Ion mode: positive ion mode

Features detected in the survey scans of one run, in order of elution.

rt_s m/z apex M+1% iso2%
1031 849.510 4.3e1 - -
1031 977.568 4.0e1 51 -
1031 975.556 1.2e2 - -
1031 1043.505 4.7e1 - -
1032 529.389 5.8e1 - -
1032 1045.504 5.1e1 - -
1034 190.959 4.4e1 - -
1034 188.960 4.3e1 - -
1035 770.581 7.6e1 41 -
1035 929.578 6.3e1 - -
1035 234.965 4.2e1 - -
1036 144.984 4.9e1 - -
1037 327.254 7.0e1 - -
1038 615.488 5.2e1 - -
1039 975.550 6.9e1 - -
1039 489.363 5.4e1 - -
1040 848.508 6.9e1 - -
1041 888.532 6.5e1 66 -
1041 959.576 6.2e1 - -
1042 956.645 5.2e1 - -
1042 236.964 5.1e1 - -
1042 663.458 1.3e2 39 -
1042 763.523 8.7e1 - -
1043 106.908 1.1e2 - -
1043 585.455 3.8e1 - -
1043 489.355 3.7e1 - -
1044 765.549 6.1e1 - -
1044 190.960 4.7e1 - -
1045 463.339 4.4e1 - -
1046 787.482 1.6e2 - -
1046 740.503 1.1e2 59 34
1046 503.369 5.2e1 - -
1046 660.441 4.8e1 - -
1046 142.097 3.7e1 - -
1046 309.242 1.3e2 - -
1046 698.452 1.1e2 46 -
1046 855.423 1.1e2 52 99
1046 700.474 8.1e1 - -
1046 501.360 5.1e1 - -
1046 543.408 4.8e1 - -
